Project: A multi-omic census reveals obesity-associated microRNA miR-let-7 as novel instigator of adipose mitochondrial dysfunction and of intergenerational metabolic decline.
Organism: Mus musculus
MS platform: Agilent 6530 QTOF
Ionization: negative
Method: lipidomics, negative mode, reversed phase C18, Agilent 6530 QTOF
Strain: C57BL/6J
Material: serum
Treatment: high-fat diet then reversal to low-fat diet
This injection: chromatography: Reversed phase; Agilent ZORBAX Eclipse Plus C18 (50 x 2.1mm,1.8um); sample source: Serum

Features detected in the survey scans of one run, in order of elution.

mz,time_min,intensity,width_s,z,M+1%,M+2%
722.628,7.64,1.1e3,15,-,-,-
938.691,7.64,1.3e3,8,1,65,-
195.090,7.64,1.2e3,10,-,-,-
59.080,7.65,3.4e3,4,-,-,-
856.687,7.65,3.2e3,8,1,61,29
869.664,7.65,2.0e3,8,-,-,-
219.009,7.65,1.4e3,35,-,-,-
359.003,7.66,1.6e3,6,-,-,-
902.713,7.66,1.6e3,9,-,-,-
233.035,7.66,1.5e3,4,-,-,-
155.031,7.66,1.4e3,7,-,-,-
142.120,7.66,1.1e3,11,-,-,-
283.037,7.67,2.5e3,34,-,-,-
531.004,7.67,1.2e3,17,-,-,-
288.017,7.67,1.2e3,8,-,-,-
151.003,7.68,1.4e3,9,-,-,-
287.996,7.68,1.1e3,3,-,-,-
965.999,7.69,1.4e3,155,1,39,-
340.128,7.69,1.4e3,29,-,-,-
1079.975,7.69,1.1e3,18,-,-,-
422.139,7.70,1.8e3,8,-,-,-
225.015,7.70,1.1e3,13,-,-,-
113.074,7.71,2.6e3,25,-,-,-
983.009,7.71,1.6e3,92,-,-,-
197.967,7.71,1.2e3,10,-,-,-
701.022,7.72,1.3e3,26,-,-,-
423.149,7.72,1.2e3,8,-,-,-
240.982,7.72,1.1e3,13,-,-,-
382.019,7.73,1.5e3,4,-,-,-
487.307,7.73,1.1e3,113,-,-,-
822.645,7.74,1.2e3,10,-,-,-
241.220,7.74,1.2e3,72,-,-,-
151.001,7.74,1.1e3,2,-,-,-
668.605,7.74,2.3e3,13,-,-,-
321.006,7.74,1.6e3,12,-,-,-
746.616,7.74,1.6e3,3,-,-,-
253.036,7.74,1.3e3,14,-,-,-
202.035,7.74,1.3e3,12,-,-,-
195.085,7.74,1.1e3,8,-,-,-
155.009,7.75,1.9e3,6,-,-,-
174.006,7.75,1.7e3,12,-,-,-
159.080,7.75,1.6e3,6,-,-,-
796.635,7.75,1.6e3,9,1,58,-
130.948,7.76,1.2e3,43,-,-,-
353.207,7.77,2.0e3,114,-,-,-
806.611,7.77,1.1e3,7,-,-,-
284.271,7.77,1.1e3,29,-,-,-
744.630,7.78,2.1e3,8,1,70,-
832.623,7.78,1.6e3,7,-,-,-
179.062,7.78,1.3e3,7,-,-,-
397.232,7.78,1.2e3,5,-,-,-
363.253,7.78,1.1e3,48,-,-,-
709.651,7.79,3.3e3,8,-,-,-
417.039,7.79,1.3e3,40,-,-,-
669.602,7.79,1.3e3,5,-,-,-
325.187,7.79,1.2e3,6,-,-,-
441.254,7.79,1.1e3,19,-,-,-
311.175,7.79,1.1e3,4,-,-,-
715.624,7.79,2.3e3,7,1,58,-
337.233,7.79,1.5e3,27,-,-,-
227.205,7.79,1.3e3,62,-,-,-
367.361,7.79,1.3e3,20,-,-,-
441.006,7.79,1.2e3,16,-,-,-
718.614,7.80,1.8e3,11,1,53,-
225.020,7.80,1.3e3,4,-,-,-
352.216,7.80,1.2e3,26,-,-,-
221.004,7.81,1.4e3,14,-,-,-
311.172,7.81,1.2e3,61,-,-,-
365.036,7.81,1.2e3,12,-,-,-
381.235,7.81,1.1e3,6,-,-,-
714.647,7.83,1.9e3,9,-,-,-
650.610,7.83,1.1e3,8,-,-,-
319.233,7.85,1.3e3,30,-,-,-
277.187,7.86,2.0e3,48,-,-,-
579.399,7.86,1.3e3,3,-,-,-
526.991,7.86,1.3e3,50,-,-,-
366.998,7.86,1.2e3,7,-,-,-
744.999,7.86,1.1e3,12,-,-,-
738.659,7.87,2.8e3,12,1,48,29
269.247,7.87,1.3e3,16,-,-,-
291.203,7.88,2.2e3,65,-,-,-
203.032,7.88,1.4e3,9,-,-,-
239.001,7.88,1.2e3,5,-,-,-
867.006,7.89,1.1e3,54,-,-,-
363.253,7.89,1.1e3,42,-,-,-
155.004,7.89,1.9e3,5,-,-,-
234.981,7.89,1.2e3,12,-,-,-
155.030,7.90,1.1e3,3,-,-,-
299.147,7.90,1.1e3,12,-,-,-
422.141,7.93,1.5e3,7,-,-,-
288.019,7.93,1.2e3,7,-,-,-
217.126,7.93,2.3e3,2,-,-,-
341.111,7.93,1.6e3,3,-,-,-
376.106,7.94,1.8e3,9,-,-,-
203.029,7.95,1.9e3,17,-,-,-
221.000,7.95,1.5e3,8,-,-,-
241.218,7.95,1.1e3,4,-,-,-
824.695,7.97,1.3e3,15,-,-,-
649.011,7.97,1.1e3,24,-,-,-
253.035,7.98,1.7e3,19,-,-,-
325.185,7.98,1.1e3,15,-,-,-
340.128,7.99,1.1e3,11,-,-,-
359.000,8.01,1.8e3,17,-,-,-
656.890,8.01,1.1e3,11,-,-,-
765.628,8.01,1.1e3,6,-,-,-
174.006,8.02,1.5e3,21,-,-,-
520.911,8.02,1.3e3,20,-,-,-
792.860,8.03,1.1e3,26,-,-,-
722.666,8.03,2.4e3,9,-,-,-
659.594,8.03,1.4e3,6,-,-,-
197.965,8.03,1.2e3,2,-,-,-
605.004,8.03,1.1e3,31,-,-,-
221.005,8.04,1.9e3,5,-,-,-
225.022,8.04,1.4e3,8,-,-,-
139.009,8.05,1.1e3,5,-,-,-
660.590,8.06,1.4e3,7,-,-,-
307.031,8.06,1.3e3,13,-,-,-
737.635,8.06,1.3e3,5,-,-,-
269.250,8.06,1.2e3,4,-,-,-
723.669,8.07,1.3e3,10,-,-,-
375.182,8.07,1.2e3,28,-,-,-
130.948,8.07,1.2e3,15,-,-,-
240.102,8.08,1.1e3,5,-,-,-
309.178,8.09,2.6e3,154,-,-,-
155.004,8.09,2.3e3,13,-,-,-
732.635,8.09,1.2e3,13,-,-,-
146.974,8.09,1.1e3,8,-,-,-
202.033,8.09,1.1e3,2,-,-,-
217.127,8.10,2.4e3,4,-,-,-
367.001,8.10,1.2e3,12,-,-,-
283.036,8.11,2.3e3,20,-,-,-
664.626,8.12,2.1e3,10,1,49,-
826.625,8.12,1.9e3,7,-,-,-
489.288,8.12,1.5e3,8,-,-,-
499.035,8.12,1.3e3,5,-,-,-
520.973,8.12,1.2e3,13,-,-,-
288.018,8.13,1.2e3,8,-,-,-
447.032,8.13,1.5e3,8,-,-,-
203.033,8.13,1.5e3,11,-,-,-
234.980,8.13,1.1e3,23,-,-,-
240.098,8.13,1.1e3,6,-,-,-
730.639,8.14,2.2e3,8,-,-,-
827.629,8.14,1.4e3,8,-,-,-
337.237,8.14,1.2e3,7,-,-,-
202.988,8.14,1.2e3,11,-,-,-
756.669,8.15,2.3e3,8,1,52,-
806.649,8.15,1.4e3,8,1,49,-
160.063,8.15,1.1e3,22,-,-,-
692.646,8.16,1.5e3,7,1,61,-
724.648,8.17,2.7e3,10,1,63,-
221.000,8.17,1.6e3,11,-,-,-
711.637,8.17,1.3e3,4,-,-,-
288.023,8.18,1.5e3,11,-,-,-
182.994,8.18,1.1e3,8,-,-,-
531.002,8.19,1.4e3,19,-,-,-
217.125,8.20,2.5e3,5,-,-,-
529.648,8.20,1.7e3,5,-,-,-
159.080,8.20,1.6e3,10,-,-,-
203.102,8.20,1.3e3,7,-,-,-
321.004,8.21,2.2e3,12,-,-,-
325.187,8.21,1.4e3,9,-,-,-
367.360,8.21,1.1e3,56,-,-,-
365.032,8.22,1.5e3,36,-,-,-
301.012,8.22,1.3e3,35,-,-,-
1014.788,8.22,2.8e3,15,-,-,-
401.140,8.22,1.4e3,14,-,-,-
202.039,8.23,1.2e3,3,-,-,-
239.001,8.23,1.2e3,2,-,-,-
482.159,8.23,1.1e3,4,-,-,-
321.007,8.24,1.9e3,4,-,-,-
181.070,8.24,1.3e3,6,-,-,-
403.121,8.24,1.2e3,6,-,-,-
720.649,8.25,1.5e3,8,1,59,-
367.003,8.26,1.4e3,21,-,-,-
284.270,8.26,1.2e3,20,-,-,-
441.003,8.27,1.4e3,42,-,-,-
155.007,8.27,2.4e3,7,-,-,-
605.006,8.27,1.1e3,8,-,-,-
1015.792,8.28,2.0e3,13,-,-,-
1038.790,8.28,1.5e3,9,1,74,-
113.074,8.29,2.7e3,18,-,-,-
422.135,8.29,2.4e3,35,-,-,-
449.004,8.29,1.9e3,31,-,-,-
202.991,8.29,1.1e3,4,-,-,-
280.983,8.30,1.7e3,76,-,-,-
269.093,8.30,1.7e3,64,-,-,-
181.074,8.30,1.5e3,22,-,-,-
352.217,8.30,1.1e3,17,-,-,-
301.014,8.30,1.1e3,4,-,-,-
179.063,8.31,1.3e3,12,-,-,-
499.173,8.32,1.3e3,58,-,-,-
526.991,8.32,1.2e3,22,-,-,-
239.004,8.32,1.2e3,5,-,-,-
221.002,8.32,1.7e3,19,-,-,-
195.087,8.32,1.2e3,22,-,-,-
680.637,8.33,1.7e3,3,-,-,-
130.947,8.33,1.5e3,14,-,-,-
219.010,8.34,1.5e3,7,-,-,-
477.469,8.35,1.2e3,9,-,-,-
159.081,8.37,1.8e3,3,-,-,-
